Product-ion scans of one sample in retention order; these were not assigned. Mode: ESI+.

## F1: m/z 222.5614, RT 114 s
[122.082, 0.13];[131.074, 0.36];[139.078, 0.13];[145.022, 0.16];[146.094, 0.32];[160.096, 0.24];[163.122, 1.00];[164.125, 0.11];[174.986, 0.17];[184.971, 0.16]

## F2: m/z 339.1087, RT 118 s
[105.033, 0.15];[144.081, 0.10];[163.076, 0.10];[185.080, 0.10];[217.040, 0.07];[234.122, 0.11];[258.962, 0.12];[337.103, 1.00];[337.187, 0.06];[339.109, 0.07]

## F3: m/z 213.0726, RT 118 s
[82.054, 0.11];[84.960, 0.15];[95.050, 0.21];[105.033, 1.00];[106.037, 0.10];[128.985, 0.10];[149.061, 0.59];[165.138, 0.30];[168.081, 0.11];[193.133, 0.34]

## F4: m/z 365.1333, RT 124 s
[153.053, 0.36];[154.059, 0.14];[167.072, 0.12];[185.051, 0.10];[185.080, 0.50];[207.053, 0.16];[251.079, 0.12];[277.095, 0.11];[321.119, 0.14];[365.133, 1.00]

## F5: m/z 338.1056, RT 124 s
[84.079, 0.19];[120.080, 0.18];[130.084, 0.19];[153.055, 0.26];[185.080, 0.26];[207.053, 0.17];[234.124, 0.35];[294.919, 0.18];[336.184, 0.28];[338.107, 1.00]

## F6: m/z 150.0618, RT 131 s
[77.039, 0.21];[91.052, 0.19];[95.049, 0.24];[105.034, 1.00];[106.049, 0.05];[110.975, 0.04]

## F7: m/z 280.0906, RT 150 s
[92.049, 0.35];[108.044, 0.59];[122.071, 0.08];[124.086, 1.00];[125.089, 0.10];[156.011, 0.48];[185.080, 0.08];[186.032, 0.15];[204.043, 0.58];[213.112, 0.20]

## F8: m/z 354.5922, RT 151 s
[125.060, 0.24];[153.054, 0.73];[154.062, 0.39];[167.072, 0.22];[185.080, 0.98];[222.044, 0.25];[238.038, 0.24];[248.023, 0.36];[266.032, 1.00];[284.044, 0.22]

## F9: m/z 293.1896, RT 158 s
[81.069, 0.13];[84.080, 0.15];[101.023, 0.09];[102.090, 0.58];[123.043, 0.16];[123.116, 0.41];[145.048, 0.58];[146.054, 0.09];[193.138, 0.10];[202.107, 1.00]

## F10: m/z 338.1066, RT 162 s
[84.081, 0.55];[86.097, 0.86];[114.090, 0.74];[136.075, 0.57];[209.165, 1.00];[227.173, 0.92];[279.169, 0.86];[322.249, 0.64];[336.227, 0.90];[338.109, 0.92]

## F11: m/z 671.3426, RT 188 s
[133.086, 0.01];[177.112, 0.01];[182.081, 0.01];[249.115, 0.01];[347.159, 0.01];[353.192, 0.01];[355.210, 0.01];[369.223, 0.01];[669.332, 0.01];[671.344, 1.00]

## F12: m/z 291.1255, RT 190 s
[126.045, 0.20];[139.051, 0.31];[161.064, 0.26];[163.028, 0.28];[207.054, 0.43];[233.070, 0.25];[247.102, 0.26];[251.080, 0.35];[269.116, 0.47];[291.125, 1.00]

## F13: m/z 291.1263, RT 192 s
[109.101, 0.25];[139.051, 0.30];[145.050, 0.25];[163.030, 0.24];[181.044, 0.24];[197.013, 0.23];[207.054, 0.22];[215.022, 0.47];[269.116, 0.22];[291.123, 1.00]

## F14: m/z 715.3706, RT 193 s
[89.061, 0.01];[133.086, 0.01];[249.114, 0.01];[337.103, 0.01];[365.137, 0.01];[499.192, 0.01];[713.345, 0.01];[715.371, 1.00]

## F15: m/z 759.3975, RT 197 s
[133.086, 0.01];[181.050, 0.01];[199.097, 0.01];[249.114, 0.01];[337.104, 0.01];[505.133, 0.01];[739.422, 0.01];[759.398, 1.00]

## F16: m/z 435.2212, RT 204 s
[207.055, 0.09];[233.071, 0.07];[251.083, 0.11];[277.096, 0.07];[410.201, 0.21];[410.701, 0.10];[432.214, 1.00];[432.715, 0.64];[433.217, 0.23];[435.223, 0.18]

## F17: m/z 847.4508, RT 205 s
[89.060, 0.01];[133.086, 0.03];[155.071, 0.01];[177.112, 0.01];[182.082, 0.01];[199.097, 0.01];[243.124, 0.01];[288.154, 0.01];[827.473, 0.01];[847.451, 1.00]

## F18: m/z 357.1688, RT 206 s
[99.045, 0.17];[161.066, 0.20];[163.124, 0.19];[207.055, 0.19];[216.123, 0.14];[251.081, 0.24];[277.098, 0.18];[303.142, 0.14];[335.155, 0.26];[357.169, 1.00]

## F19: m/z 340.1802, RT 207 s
[89.060, 0.34];[105.033, 0.43];[136.077, 0.31];[163.077, 0.37];[164.071, 0.41];[207.056, 0.55];[233.069, 0.39];[337.674, 1.00];[338.172, 0.49];[340.182, 0.60]

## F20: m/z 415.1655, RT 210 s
[189.044, 0.04];[209.049, 0.06];[227.061, 0.32];[245.071, 0.91];[246.075, 0.10];[263.082, 1.00];[264.085, 0.09];[281.092, 0.05];[415.165, 0.08]

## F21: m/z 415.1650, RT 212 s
[189.045, 0.04];[209.049, 0.06];[227.060, 0.32];[228.064, 0.04];[245.071, 0.95];[246.075, 0.10];[263.081, 1.00];[264.084, 0.10];[281.091, 0.05];[415.164, 0.08]

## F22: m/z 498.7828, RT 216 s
[89.060, 0.17];[107.049, 1.00];[108.053, 0.08];[133.066, 0.26];[133.087, 0.17];[147.081, 0.14];[187.113, 0.30];[268.098, 0.19];[281.156, 0.20];[393.211, 0.08]

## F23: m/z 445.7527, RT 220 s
[89.060, 0.08];[99.044, 0.03];[133.087, 0.08];[233.080, 1.00];[234.083, 0.15];[301.156, 0.05]

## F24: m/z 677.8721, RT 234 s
[89.060, 0.12];[133.087, 0.17];[349.186, 0.10];[393.213, 0.13];[437.240, 0.15];[481.266, 0.15];[674.362, 0.54];[674.864, 0.52];[675.365, 0.24];[677.872, 1.00]

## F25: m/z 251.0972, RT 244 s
[97.029, 0.14];[98.976, 0.18];[107.050, 1.00];[110.977, 0.16];[128.987, 0.16];[219.021, 0.19];[231.072, 0.25];[237.031, 0.22];[249.084, 0.68];[251.098, 0.24]

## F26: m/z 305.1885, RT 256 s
[120.081, 0.04];[121.090, 0.05];[122.097, 0.05];[149.014, 0.04];[162.092, 0.04];[180.105, 1.00];[181.107, 0.12];[182.118, 0.06];[290.217, 0.11];[303.160, 0.08]

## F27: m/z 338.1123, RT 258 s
[180.105, 0.05];[204.050, 0.03];[272.204, 0.04];[290.215, 0.11];[320.223, 0.03];[335.187, 0.42];[336.191, 1.00];[336.258, 0.09];[338.113, 0.09]

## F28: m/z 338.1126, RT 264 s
[95.088, 0.13];[180.104, 0.15];[273.107, 0.24];[274.220, 0.15];[291.116, 0.22];[318.249, 0.19];[335.188, 0.35];[336.193, 0.81];[336.259, 1.00];[338.116, 0.29]

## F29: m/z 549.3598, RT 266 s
[162.079, 0.16];[309.154, 0.42];[337.110, 0.37];[388.290, 1.00];[389.293, 0.25];[441.318, 0.22];[459.328, 0.16];[532.333, 0.25];[547.368, 0.45];[549.362, 0.90]

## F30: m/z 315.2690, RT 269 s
[149.062, 0.06];[155.146, 0.14];[212.204, 1.00];[213.207, 0.11]

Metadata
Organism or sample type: Homo sapiens
Instrument: impact
Sample: material: Urine; method: C18 RP-UHPLC, positive mode, Bruker Maxis Impact
Study: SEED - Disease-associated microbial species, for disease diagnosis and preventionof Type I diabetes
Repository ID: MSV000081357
